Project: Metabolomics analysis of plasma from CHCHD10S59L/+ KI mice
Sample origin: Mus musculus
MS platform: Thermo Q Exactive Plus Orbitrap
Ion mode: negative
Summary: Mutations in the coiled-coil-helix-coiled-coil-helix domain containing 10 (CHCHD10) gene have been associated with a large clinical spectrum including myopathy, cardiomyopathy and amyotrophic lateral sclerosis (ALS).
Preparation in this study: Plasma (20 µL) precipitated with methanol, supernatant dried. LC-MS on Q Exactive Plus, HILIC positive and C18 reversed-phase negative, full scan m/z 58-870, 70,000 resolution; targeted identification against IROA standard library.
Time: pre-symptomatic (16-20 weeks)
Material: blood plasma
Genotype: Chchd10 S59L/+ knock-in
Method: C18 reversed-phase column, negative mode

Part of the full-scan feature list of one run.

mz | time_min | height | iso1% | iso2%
118.926 | 7.01 | 3.0e5 | - | -
226.070 | 7.01 | 2.8e5 | 9 | -
206.046 | 7.02 | 4.2e5 | - | -
109.028 | 7.04 | 4.8e5 | - | -
190.982 | 7.04 | 3.9e5 | - | -
118.926 | 7.04 | 2.8e5 | - | -
146.938 | 7.04 | 2.3e5 | - | -
118.926 | 7.06 | 2.9e5 | - | -
246.992 | 7.08 | 2.2e5 | - | -
118.926 | 7.08 | 3.0e5 | - | -
114.933 | 7.10 | 5.6e5 | - | -
189.989 | 7.10 | 5.5e5 | - | -
314.026 | 7.10 | 4.8e5 | - | -
350.919 | 7.10 | 3.8e5 | - | -
313.915 | 7.10 | 3.8e5 | - | -
375.997 | 7.10 | 2.4e5 | - | -
277.977 | 7.11 | 1.1e6 | 13 | 16
368.979 | 7.11 | 7.5e5 | 15 | -
338.893 | 7.11 | 6.9e5 | 12 | 93
355.000 | 7.11 | 6.1e5 | 17 | -
322.974 | 7.11 | 5.5e5 | - | -
311.918 | 7.11 | 3.2e5 | 19 | -
197.808 | 7.11 | 2.5e5 | - | -
395.066 | 7.11 | 2.4e5 | - | -
441.062 | 7.11 | 2.3e5 | - | -
342.887 | 7.11 | 2.0e5 | - | -
308.009 | 7.11 | 1.1e6 | 14 | -
236.010 | 7.11 | 1.1e6 | 11 | 32
179.047 | 7.11 | 4.3e5 | - | -
296.951 | 7.11 | 4.1e5 | - | -
306.979 | 7.11 | 4.0e5 | 25 | -
317.969 | 7.11 | 3.8e5 | 18 | -
195.810 | 7.11 | 2.5e5 | - | -
358.951 | 7.11 | 2.3e5 | - | -
315.913 | 7.11 | 2.3e5 | - | -
189.076 | 7.11 | 2.3e5 | - | -
77.038 | 7.11 | 2.1e5 | - | -
132.044 | 7.11 | 2.0e5 | - | -
330.956 | 7.11 | 1.9e5 | - | -
348.922 | 7.12 | 6.1e5 | - | -
148.040 | 7.12 | 4.1e5 | 9 | -
61.987 | 7.12 | 3.2e5 | - | -
262.012 | 7.12 | 3.0e5 | - | -
447.079 | 7.12 | 2.5e5 | - | -
294.979 | 7.12 | 2.1e5 | - | -
290.065 | 7.12 | 2.0e5 | - | -
340.984 | 7.12 | 6.2e5 | 14 | -
201.096 | 7.12 | 2.4e5 | - | -
263.029 | 7.13 | 2.6e5 | - | -
113.925 | 7.14 | 4.6e5 | - | -
119.034 | 7.14 | 4.4e5 | - | -
122.893 | 7.14 | 4.0e5 | - | -
125.872 | 7.14 | 1.8e5 | - | -
215.868 | 7.15 | 8.1e5 | - | -
234.077 | 7.16 | 1.7e5 | - | -
99.925 | 7.17 | 8.5e5 | - | -
261.008 | 7.18 | 6.9e5 | - | -
118.926 | 7.18 | 3.0e5 | - | -
61.987 | 7.20 | 3.0e5 | - | -
226.108 | 7.25 | 2.1e5 | - | -
244.119 | 7.26 | 6.2e5 | 14 | -
118.926 | 7.26 | 2.9e5 | - | -
118.926 | 7.28 | 2.7e5 | - | -
252.088 | 7.28 | 2.5e5 | 14 | -
111.080 | 7.30 | 2.0e5 | - | -
314.173 | 7.30 | 2.0e5 | 16 | -
363.026 | 7.31 | 2.0e5 | - | -
119.034 | 7.31 | 4.1e5 | - | -
203.092 | 7.31 | 2.1e5 | - | -
201.076 | 7.32 | 3.5e5 | - | -
302.056 | 7.32 | 1.7e5 | - | -
118.926 | 7.34 | 2.8e5 | - | -
102.956 | 7.36 | 5.8e5 | - | -
132.867 | 7.36 | 4.7e5 | - | -
104.953 | 7.36 | 2.0e5 | - | -
217.017 | 7.39 | 6.8e5 | 8 | 6
131.070 | 7.40 | 9.6e5 | 7 | -
199.058 | 7.40 | 2.2e5 | 12 | -
119.034 | 7.41 | 3.9e5 | - | -
201.889 | 7.42 | 1.7e5 | - | -
119.034 | 7.46 | 4.2e5 | 7 | -
61.987 | 7.46 | 3.3e5 | - | -
332.126 | 7.47 | 1.9e5 | - | -
118.926 | 7.48 | 3.0e5 | - | -
317.092 | 7.48 | 2.2e5 | - | -
119.034 | 7.48 | 4.5e5 | - | -
170.082 | 7.48 | 3.7e5 | 10 | -
252.979 | 7.48 | 3.7e5 | 11 | -
117.918 | 7.48 | 2.7e5 | - | -
246.992 | 7.49 | 3.2e5 | 13 | -
203.056 | 7.50 | 2.0e5 | - | -
118.926 | 7.51 | 2.7e5 | - | -
118.926 | 7.52 | 2.5e5 | - | -
181.048 | 7.54 | 5.7e5 | - | -
202.018 | 7.54 | 1.8e5 | - | -
243.135 | 7.55 | 4.5e5 | 12 | -
107.049 | 7.56 | 2.8e5 | - | -
151.039 | 7.57 | 2.1e5 | - | -
118.926 | 7.57 | 2.9e5 | - | -
90.932 | 7.57 | 2.2e5 | - | -
99.925 | 7.57 | 8.4e5 | - | -
331.140 | 7.61 | 2.5e5 | 21 | -
162.982 | 7.61 | 1.9e5 | - | -
328.990 | 7.63 | 2.7e5 | 11 | 60
285.135 | 7.63 | 1.9e5 | 24 | -
118.926 | 7.64 | 3.0e5 | - | -
118.991 | 7.64 | 1.8e5 | - | -
117.918 | 7.65 | 2.7e5 | - | -
200.986 | 7.65 | 2.4e5 | - | -
103.039 | 7.66 | 2.1e5 | - | -
61.987 | 7.66 | 3.1e5 | - | -
231.992 | 7.67 | 2.6e5 | - | -
295.140 | 7.69 | 3.4e5 | - | -
216.124 | 7.70 | 2.6e5 | 12 | -
186.113 | 7.71 | 4.3e5 | - | -
235.072 | 7.71 | 4.0e5 | 15 | -
165.019 | 7.71 | 3.5e5 | - | -
160.069 | 7.71 | 3.1e5 | - | -
118.926 | 7.71 | 2.9e5 | - | -
178.977 | 7.71 | 1.9e5 | - | -
118.926 | 7.73 | 2.6e5 | - | -
188.092 | 7.74 | 4.7e5 | 10 | -
155.071 | 7.74 | 1.7e5 | - | -
260.054 | 7.77 | 4.8e5 | 14 | -
118.926 | 7.77 | 3.1e5 | - | -
117.918 | 7.78 | 3.1e5 | - | -
230.997 | 7.79 | 5.1e5 | 10 | -
244.119 | 7.79 | 3.6e5 | - | -
212.093 | 7.84 | 2.8e5 | 12 | -
233.103 | 7.84 | 2.5e5 | - | -
258.135 | 7.85 | 8.5e5 | 15 | -
261.008 | 7.86 | 3.2e5 | - | -
93.033 | 7.86 | 2.2e5 | - | -
286.003 | 7.86 | 1.7e5 | 18 | -
412.175 | 7.87 | 2.1e5 | 23 | -
93.033 | 7.87 | 2.5e5 | - | -
118.926 | 7.89 | 3.0e5 | - | -
226.070 | 7.90 | 2.8e5 | - | -
240.979 | 7.91 | 4.7e5 | - | -
93.033 | 7.91 | 3.6e5 | 13 | -
174.995 | 7.92 | 2.1e5 | - | -
250.072 | 7.92 | 2.0e5 | - | -
226.108 | 7.94 | 8.9e5 | 12 | -
290.035 | 7.94 | 2.2e5 | - | -
319.113 | 7.95 | 4.0e5 | 18 | 6
135.044 | 7.96 | 8.0e5 | 9 | -
309.107 | 7.96 | 4.3e5 | 16 | -
187.941 | 7.97 | 1.8e5 | - | -
203.092 | 7.98 | 3.5e5 | 15 | -
118.926 | 7.98 | 2.9e5 | - | -
283.083 | 8.00 | 6.4e5 | - | -
170.082 | 8.00 | 1.8e5 | - | -
260.151 | 8.01 | 2.0e5 | 17 | -
131.070 | 8.02 | 1.1e6 | 7 | -
114.933 | 8.02 | 5.8e5 | - | -
146.960 | 8.02 | 3.8e5 | - | -
190.050 | 8.03 | 7.3e5 | 11 | -
118.926 | 8.03 | 3.5e5 | - | -
213.077 | 8.03 | 2.0e5 | - | -
185.081 | 8.03 | 4.2e5 | - | -
233.103 | 8.04 | 4.0e5 | - | -
246.135 | 8.04 | 2.0e5 | - | -
250.112 | 8.06 | 2.6e5 | - | -
287.162 | 8.06 | 1.0e6 | 14 | -
101.023 | 8.08 | 2.7e5 | - | -
266.128 | 8.08 | 2.1e5 | - | -
223.181 | 8.08 | 6.8e5 | - | -
276.157 | 8.09 | 1.2e6 | 12 | -
79.956 | 8.09 | 2.4e5 | - | -
258.135 | 8.09 | 1.1e6 | 13 | -
280.144 | 8.09 | 8.8e5 | - | -
282.141 | 8.09 | 3.4e5 | - | -
118.926 | 8.09 | 3.2e5 | - | -
187.051 | 8.10 | 2.9e5 | - | -
444.201 | 8.11 | 1.9e5 | - | -
165.055 | 8.11 | 5.7e5 | 11 | -
173.925 | 8.11 | 2.2e5 | - | -
149.024 | 8.11 | 4.9e5 | - | -
226.069 | 8.11 | 4.4e5 | 10 | -
99.925 | 8.13 | 9.8e5 | - | -
231.077 | 8.13 | 3.8e5 | 12 | -
79.956 | 8.14 | 3.9e5 | - | -
269.961 | 8.14 | 2.6e5 | - | -
446.995 | 8.15 | 2.2e5 | - | -
280.994 | 8.15 | 2.0e5 | 13 | -
213.001 | 8.15 | 2.3e5 | - | -
249.088 | 8.16 | 5.9e5 | 14 | -
347.978 | 8.16 | 3.0e5 | 12 | -
341.961 | 8.16 | 2.8e5 | 20 | -
215.001 | 8.16 | 1.8e5 | - | -
118.926 | 8.16 | 3.3e5 | - | -
210.994 | 8.16 | 2.8e5 | - | -
119.034 | 8.17 | 4.5e5 | - | -
361.118 | 8.18 | 2.0e5 | 23 | -
215.092 | 8.19 | 2.4e5 | 13 | -
216.124 | 8.22 | 1.1e6 | 13 | -
339.166 | 8.23 | 3.2e5 | 17 | -
255.088 | 8.23 | 5.9e5 | 15 | -
61.987 | 8.23 | 3.5e5 | - | -
144.923 | 8.24 | 1.1e6 | - | -
